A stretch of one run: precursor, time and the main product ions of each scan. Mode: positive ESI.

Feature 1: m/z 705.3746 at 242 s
masses: [110.0728, 136.0766, 155.0839, 166.0638, 167.0958, 197.1061, 207.1273, 208.0742, 217.1355, 225.1015, 226.1067, 235.1219, 240.1734, 245.1306, 245.1873, 249.1277, 268.1692, 372.1728, 398.1888, 399.2676, 400.2680, 424.7165, 426.2068, 501.2147, 562.3317, 614.3021, 615.3028, 705.3725]
heights: [0.40, 0.27, 0.35, 0.11, 0.11, 0.27, 0.12, 0.23, 0.22, 1.00, 0.15, 0.46, 0.11, 0.14, 0.10, 0.10, 0.29, 0.29, 0.13, 0.36, 0.13, 0.14, 0.21, 0.27, 0.16, 0.25, 0.10, 0.25]

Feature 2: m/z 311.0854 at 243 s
masses: [92.0508, 93.0553, 108.0457, 109.0495, 125.0596, 127.0514, 141.0550, 154.0631, 155.0704, 156.0131, 156.0787, 157.0807, 173.0599, 218.0260, 230.0825, 245.1061, 311.0849]
heights: [0.25, 0.02, 0.40, 0.02, 0.02, 0.06, 0.04, 0.12, 0.07, 0.38, 1.00, 0.06, 0.09, 0.10, 0.05, 0.13, 0.16]

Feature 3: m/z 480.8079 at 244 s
masses: [70.0678, 73.0285, 80.0564, 89.0614, 91.0549, 102.0691, 110.0730, 119.0499, 120.0811, 124.0837, 133.0876, 136.0775, 146.0963, 147.0445, 155.0933, 165.0563, 166.0629, 166.0894, 177.1142, 182.0840, 207.0907, 217.1398, 225.1014, 258.1062, 268.1661, 286.1578, 433.2247, 466.2304]
heights: [0.05, 0.05, 0.11, 0.48, 0.20, 0.05, 0.35, 0.14, 0.14, 0.08, 0.51, 1.00, 0.09, 0.05, 0.05, 0.12, 0.06, 0.06, 0.13, 0.06, 0.07, 0.06, 0.06, 0.07, 0.05, 0.09, 0.05, 0.05]

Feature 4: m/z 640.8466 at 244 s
masses: [70.0667, 126.0569, 136.0777, 166.0890, 183.1501, 188.1079, 195.1181, 212.1424, 226.1205, 233.1315, 252.1390, 261.1274, 263.1432, 264.1467, 295.1825, 323.1769, 337.2311, 365.2251, 397.2227, 434.2826, 436.2607, 462.2799, 463.2813, 505.3193, 533.3181, 534.3229, 585.3097, 586.3100]
heights: [0.23, 0.06, 0.17, 0.05, 0.04, 0.04, 0.05, 0.09, 0.10, 0.08, 0.09, 0.08, 1.00, 0.16, 0.04, 0.21, 0.06, 0.07, 0.05, 0.06, 0.08, 0.08, 0.04, 0.13, 0.18, 0.05, 0.12, 0.04]

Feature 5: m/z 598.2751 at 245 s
masses: [86.0988, 91.0557, 110.0733, 119.0513, 120.0835, 123.0460, 136.0775, 137.0803, 147.0471, 165.0555, 182.0830, 202.0843, 202.1123, 225.1019, 247.1323, 251.1088, 258.1058, 259.1046, 275.1284, 301.8176, 314.1404, 394.1763, 452.2271, 466.2229, 466.7259, 574.2855, 588.2831, 588.7873]
heights: [0.08, 0.08, 0.22, 0.07, 0.05, 0.04, 1.00, 0.15, 0.04, 0.13, 0.13, 0.05, 0.07, 0.03, 0.04, 0.04, 0.11, 0.04, 0.14, 0.03, 0.05, 0.03, 0.06, 0.06, 0.05, 0.04, 0.05, 0.04]

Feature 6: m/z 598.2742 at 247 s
masses: [86.0970, 87.0562, 91.0557, 110.0729, 119.0501, 123.0448, 136.0772, 137.0812, 147.0474, 165.0567, 182.0837, 217.1363, 225.1023, 233.0968, 245.1320, 247.1333, 251.1044, 258.1026, 259.1056, 275.1299, 276.1345, 422.1703, 452.2248, 466.2234, 466.7272, 588.2886, 588.7894, 589.2878]
heights: [0.04, 0.03, 0.04, 0.18, 0.09, 0.04, 1.00, 0.11, 0.04, 0.12, 0.12, 0.05, 0.03, 0.03, 0.03, 0.05, 0.03, 0.08, 0.04, 0.12, 0.04, 0.03, 0.05, 0.07, 0.03, 0.05, 0.05, 0.03]

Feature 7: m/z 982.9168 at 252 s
masses: [70.0664, 133.0627, 136.0770, 167.1200, 217.1366, 231.0644, 248.0914, 249.1273, 249.1616, 251.1070, 279.1001, 279.1374, 356.1641, 376.1919, 377.1949, 411.1565, 473.2444, 474.2446, 570.2992, 571.3057, 580.2502, 596.8284, 597.3206, 667.3513, 668.3565, 861.4628, 862.4697, 863.4681]
heights: [0.16, 0.39, 1.00, 0.16, 0.16, 0.27, 0.80, 0.22, 0.14, 0.13, 0.38, 0.18, 0.19, 0.48, 0.15, 0.78, 0.67, 0.23, 0.45, 0.23, 0.21, 0.19, 0.23, 0.43, 0.27, 0.39, 0.28, 0.15]

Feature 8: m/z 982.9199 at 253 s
masses: [133.0618, 136.0773, 137.0798, 195.1129, 217.1388, 231.0625, 245.1301, 248.0915, 249.1268, 249.1626, 279.1014, 376.1886, 377.1941, 411.1549, 473.2469, 474.2509, 524.2403, 570.2995, 571.3038, 580.2465, 596.8181, 597.3174, 614.8340, 615.3348, 667.3539, 668.3548, 861.4630, 862.4699]
heights: [0.29, 1.00, 0.23, 0.18, 0.18, 0.19, 0.20, 0.72, 0.19, 0.21, 0.38, 0.58, 0.18, 0.62, 0.75, 0.41, 0.24, 0.35, 0.20, 0.19, 0.20, 0.22, 0.30, 0.30, 0.67, 0.31, 0.61, 0.28]

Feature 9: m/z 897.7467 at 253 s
masses: [70.0670, 116.0728, 120.0820, 126.0565, 195.1152, 226.1210, 247.1469, 318.1483, 341.1858, 420.2301, 438.2397, 441.9190, 442.2514, 474.2672, 506.6196, 517.2847, 535.2949, 536.2979, 557.3152, 614.3382, 632.3481, 662.3719, 662.8741, 729.4012, 730.4025, 843.4713, 843.9755, 876.4678]
heights: [0.30, 0.48, 0.35, 0.44, 0.67, 0.54, 0.25, 0.42, 0.39, 0.26, 0.70, 0.46, 0.42, 0.38, 0.27, 0.29, 0.81, 0.29, 0.35, 0.55, 0.43, 0.55, 0.50, 1.00, 0.38, 0.46, 0.30, 0.25]

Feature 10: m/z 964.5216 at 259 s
masses: [70.0668, 126.0564, 155.0832, 167.1190, 195.1154, 212.1063, 264.1740, 279.1389, 302.1556, 323.1766, 331.1823, 376.1928, 377.1952, 400.2138, 430.2520, 458.2467, 468.2650, 473.2459, 474.2513, 570.3001, 571.3039, 667.3542, 668.3559, 702.3716, 725.3828, 764.4061, 861.4621, 862.4639]
heights: [0.15, 0.20, 0.12, 0.19, 0.31, 0.11, 0.13, 0.31, 0.22, 0.38, 0.16, 1.00, 0.22, 0.15, 0.23, 0.26, 0.11, 0.88, 0.44, 0.45, 0.16, 0.65, 0.25, 0.19, 0.12, 0.15, 0.44, 0.28]

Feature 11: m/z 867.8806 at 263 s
masses: [86.0983, 120.0816, 136.0767, 137.0818, 165.0572, 182.0844, 195.1201, 217.1375, 231.1167, 245.1349, 249.1261, 249.1616, 250.1248, 259.1136, 277.1205, 278.1221, 279.1361, 295.1690, 356.1669, 374.1725, 408.1982, 422.1735, 503.2354, 580.2543, 581.2589, 684.3065, 721.3027, 743.3160]
heights: [0.22, 0.12, 1.00, 0.15, 0.11, 0.23, 0.07, 0.20, 0.10, 0.15, 0.39, 0.07, 0.15, 0.07, 0.13, 0.07, 0.12, 0.27, 0.12, 0.08, 0.07, 0.07, 0.15, 0.19, 0.08, 0.11, 0.07, 0.07]

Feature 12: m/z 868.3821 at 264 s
masses: [86.0971, 91.0559, 120.0822, 127.0896, 136.0778, 137.0800, 165.0544, 182.0843, 217.1371, 245.1318, 249.1265, 249.1650, 250.1279, 277.1209, 277.1638, 279.1377, 283.1425, 295.1686, 356.1681, 374.1819, 400.6770, 422.1816, 503.2394, 535.2531, 580.2460, 662.8738, 720.7999, 757.2911]
heights: [0.16, 0.09, 0.10, 0.06, 1.00, 0.16, 0.15, 0.18, 0.25, 0.21, 0.24, 0.10, 0.14, 0.11, 0.09, 0.11, 0.07, 0.32, 0.09, 0.07, 0.08, 0.08, 0.08, 0.07, 0.13, 0.07, 0.07, 0.10]

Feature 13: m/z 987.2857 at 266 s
masses: [116.0723, 126.0556, 155.0827, 195.1156, 226.1220, 233.1313, 279.1351, 318.1497, 323.1771, 331.1812, 341.1876, 415.2257, 438.2393, 506.2445, 535.2952, 557.3220, 577.3223, 605.3194, 606.3244, 614.3375, 632.3500, 729.4026, 730.4064, 732.3809, 876.4757, 940.5291, 941.0319, 941.5229]
heights: [0.30, 0.36, 0.31, 0.26, 0.33, 0.32, 0.30, 0.31, 0.35, 0.25, 0.31, 0.35, 0.65, 0.30, 0.78, 0.47, 0.36, 0.93, 0.36, 0.44, 0.60, 1.00, 0.36, 0.30, 0.35, 0.48, 0.39, 0.31]

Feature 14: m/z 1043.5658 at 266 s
masses: [70.0666, 195.1149, 226.1195, 297.1955, 318.1505, 323.1769, 341.1855, 415.7207, 420.2282, 438.2418, 439.2437, 464.2458, 464.7460, 512.7762, 513.2725, 535.2940, 557.3153, 567.2659, 614.3353, 632.3490, 714.3358, 729.4017, 730.4035, 731.3581, 830.4297, 831.4324, 876.4745, 940.5281]
heights: [0.26, 0.48, 0.25, 0.19, 0.23, 0.22, 0.21, 0.20, 0.25, 0.64, 0.19, 0.76, 0.29, 0.41, 0.23, 0.52, 0.21, 0.24, 0.33, 0.65, 0.24, 1.00, 0.46, 0.19, 0.82, 0.46, 0.25, 0.23]

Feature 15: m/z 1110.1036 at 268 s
masses: [70.0672, 116.0721, 167.1192, 195.1158, 226.1238, 264.1745, 323.1755, 341.1886, 394.2137, 420.2312, 438.2401, 439.2417, 535.2935, 536.2976, 548.2928, 548.7902, 557.3142, 596.8203, 597.3181, 614.3351, 632.3480, 633.3549, 729.4029, 730.4047, 876.4725, 1095.5781, 1096.5781, 1097.5771]
heights: [0.15, 0.15, 0.19, 0.17, 0.26, 0.14, 0.25, 0.23, 0.16, 0.30, 0.62, 0.17, 0.72, 0.16, 0.18, 0.17, 0.16, 0.34, 0.20, 0.30, 0.58, 0.20, 1.00, 0.39, 0.18, 0.84, 0.47, 0.20]

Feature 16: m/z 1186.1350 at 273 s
masses: [70.0660, 126.0559, 155.0824, 195.1159, 268.1677, 311.2109, 323.1748, 339.2069, 438.2399, 535.2956, 614.3351, 632.3458, 661.3719, 662.3715, 729.4034, 730.4051, 1024.5405, 1025.5508, 1056.5720, 1056.9001, 1057.2358, 1057.5702, 1121.2725, 1121.6062, 1121.9397, 1122.2704, 1122.6071, 1186.1176]
heights: [0.23, 0.31, 0.30, 0.43, 0.32, 0.27, 0.35, 0.56, 0.60, 0.75, 0.24, 0.48, 0.26, 0.31, 1.00, 0.56, 0.35, 0.24, 0.23, 0.41, 0.32, 0.37, 0.28, 0.54, 0.69, 0.67, 0.36, 0.31]

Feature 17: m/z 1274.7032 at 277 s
masses: [126.0569, 167.1204, 195.1154, 233.1322, 302.1539, 438.2408, 535.2946, 536.2949, 614.3379, 632.3475, 696.3796, 697.3840, 729.4025, 730.4043, 860.4607, 860.9583, 1018.5507, 1019.5473, 1024.5396, 1025.5432, 1056.9011, 1057.2378, 1057.5707, 1121.2710, 1121.6061, 1121.9397, 1122.2737, 1122.6100]
heights: [0.16, 0.16, 0.24, 0.16, 0.20, 0.49, 0.57, 0.17, 0.24, 0.37, 0.78, 0.34, 1.00, 0.48, 0.16, 0.23, 0.28, 0.16, 0.32, 0.19, 0.23, 0.24, 0.17, 0.34, 0.74, 0.71, 0.47, 0.26]

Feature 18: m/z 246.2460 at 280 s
masses: [88.0765, 106.0867, 124.0944, 153.0308, 170.0548, 186.1161, 228.2336, 229.2418, 246.2465]
heights: [0.17, 0.11, 0.05, 0.05, 0.09, 0.06, 0.18, 0.07, 1.00]

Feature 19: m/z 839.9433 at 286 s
masses: [86.0979, 91.0551, 103.0564, 110.0715, 119.0507, 120.0820, 121.0844, 129.1037, 136.0771, 137.0797, 141.0683, 155.0838, 159.0882, 187.0725, 187.1104, 201.1270, 212.1060, 215.1042, 217.0892, 227.1060, 263.1052, 267.1524, 297.1987, 302.1042, 718.3417, 718.8445, 733.8824, 774.8790]
heights: [0.13, 0.10, 0.10, 0.24, 0.10, 0.76, 0.08, 0.19, 1.00, 0.07, 0.05, 0.05, 0.09, 0.08, 0.11, 0.13, 0.13, 0.06, 0.06, 0.07, 0.10, 0.07, 0.09, 0.05, 0.09, 0.06, 0.05, 0.07]

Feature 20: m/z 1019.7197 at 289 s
masses: [86.0976, 110.0723, 119.0517, 120.0819, 129.0676, 129.1030, 136.0771, 137.0807, 155.0835, 159.0792, 187.0738, 201.1257, 212.1064, 226.1224, 251.1042, 279.1014, 297.1957, 302.1038, 325.1909, 603.2855, 612.7904, 613.2921, 718.3412, 718.8458, 725.8907, 774.8843, 775.3874, 775.8883]
heights: [0.18, 0.14, 0.08, 0.45, 0.09, 0.12, 1.00, 0.09, 0.05, 0.08, 0.08, 0.09, 0.12, 0.05, 0.06, 0.15, 0.09, 0.09, 0.10, 0.08, 0.14, 0.09, 0.19, 0.10, 0.07, 0.17, 0.15, 0.07]

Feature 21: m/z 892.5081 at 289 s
masses: [86.0975, 91.0557, 110.0732, 119.0508, 120.0823, 121.0860, 129.0676, 129.1038, 136.0774, 137.0805, 159.0809, 187.0732, 187.1102, 201.1255, 212.1060, 267.1539, 279.1016, 297.1965, 302.1040, 325.1902, 612.7941, 613.2954, 660.3460, 718.3423, 718.8420, 719.3408, 774.8822, 775.3849]
heights: [0.14, 0.07, 0.17, 0.08, 0.54, 0.06, 0.06, 0.13, 1.00, 0.11, 0.10, 0.10, 0.06, 0.13, 0.15, 0.05, 0.10, 0.06, 0.07, 0.05, 0.08, 0.05, 0.05, 0.14, 0.11, 0.05, 0.09, 0.09]

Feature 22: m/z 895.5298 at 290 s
masses: [86.0972, 91.0558, 110.0726, 119.0504, 120.0823, 121.0852, 129.0678, 129.1038, 136.0773, 137.0804, 155.0830, 159.0809, 187.0750, 187.1101, 201.1262, 212.1060, 251.1055, 267.1521, 279.1015, 297.1965, 302.1041, 325.1929, 612.7949, 669.3520, 718.3414, 718.8435, 774.8874, 775.3923]
heights: [0.15, 0.06, 0.16, 0.08, 0.55, 0.06, 0.05, 0.13, 1.00, 0.10, 0.07, 0.11, 0.10, 0.06, 0.12, 0.16, 0.06, 0.06, 0.08, 0.08, 0.08, 0.08, 0.09, 0.05, 0.11, 0.09, 0.11, 0.06]

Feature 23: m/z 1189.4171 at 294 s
masses: [86.0979, 110.0731, 120.0827, 129.0685, 129.1038, 136.0776, 155.0842, 159.0941, 198.1249, 201.1258, 212.1041, 279.1005, 285.1375, 297.1948, 325.1917, 462.7713, 476.7797, 488.2555, 554.7983, 563.8010, 603.2842, 612.7890, 613.2915, 718.3351, 718.8458, 725.8789, 774.8802, 775.3906]
heights: [0.49, 0.64, 0.42, 0.47, 0.25, 1.00, 0.16, 0.32, 0.19, 0.19, 0.30, 0.22, 0.14, 0.52, 0.21, 0.19, 0.14, 0.15, 0.15, 0.24, 0.24, 0.52, 0.29, 0.14, 0.14, 0.14, 0.15, 0.15]

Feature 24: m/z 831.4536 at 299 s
masses: [110.0728, 120.0819, 129.1033, 136.0776, 159.0928, 187.1457, 201.1234, 209.0918, 215.1403, 217.1371, 219.1506, 237.1377, 240.1035, 245.1326, 249.1284, 254.1648, 261.1644, 272.1713, 277.1221, 328.2279, 329.2279, 343.2123, 344.2153, 358.2171, 376.1914, 427.2955, 505.2838, 604.3458]
heights: [0.05, 0.21, 0.07, 0.15, 0.09, 0.20, 0.05, 0.05, 0.28, 0.09, 0.06, 0.08, 0.05, 0.08, 0.08, 0.07, 0.07, 0.11, 0.17, 0.11, 0.05, 1.00, 0.22, 0.09, 0.12, 0.06, 0.06, 0.05]

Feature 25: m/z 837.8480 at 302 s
masses: [84.0461, 110.0736, 120.0821, 129.1037, 136.0775, 141.0668, 155.0846, 157.1382, 159.0921, 170.0592, 185.1700, 187.1472, 201.1255, 213.1620, 215.1411, 217.1371, 227.1106, 233.1696, 245.1316, 247.1464, 257.1290, 272.1730, 277.1214, 325.1909, 328.2299, 343.2142, 344.2133, 790.9355]
heights: [0.06, 0.14, 0.42, 0.13, 0.74, 0.06, 0.06, 0.06, 0.07, 0.06, 0.06, 0.21, 0.07, 0.08, 0.39, 0.08, 0.07, 0.09, 0.07, 0.05, 0.06, 0.10, 0.09, 0.06, 0.16, 1.00, 0.15, 0.07]

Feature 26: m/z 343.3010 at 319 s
masses: [85.1025, 95.0868, 109.1026, 183.1769, 240.2361, 241.2388]
heights: [0.03, 0.05, 0.05, 0.14, 1.00, 0.25]

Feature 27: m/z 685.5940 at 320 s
masses: [240.2355, 241.2390, 343.2998, 344.3042, 365.2821]
heights: [1.00, 0.18, 0.11, 0.03, 0.03]

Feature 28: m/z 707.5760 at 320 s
masses: [126.0544, 240.2357, 262.2189, 263.2209, 307.2773, 308.2799, 365.2829, 366.2857, 367.2883]
heights: [0.07, 0.05, 0.14, 0.03, 0.15, 0.03, 1.00, 0.23, 0.04]

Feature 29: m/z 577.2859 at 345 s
masses: [120.9571, 142.9393, 291.1463, 311.1284, 312.1319, 313.1281, 329.1381]
heights: [0.02, 0.23, 0.03, 1.00, 0.20, 0.04, 0.03]

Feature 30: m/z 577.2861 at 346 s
masses: [120.9576, 142.9393, 289.1457, 311.1285, 312.1325, 313.1294, 329.1381]
heights: [0.02, 0.19, 0.02, 1.00, 0.14, 0.05, 0.04]

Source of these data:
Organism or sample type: Homo sapiens
Mass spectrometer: maXis
Study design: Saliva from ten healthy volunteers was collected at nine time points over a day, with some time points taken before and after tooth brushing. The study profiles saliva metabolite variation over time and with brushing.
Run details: time: time point 8; extract: methanol; treatment: after tooth brushing; material: saliva
Study: SEED - Saliva Metabolomics
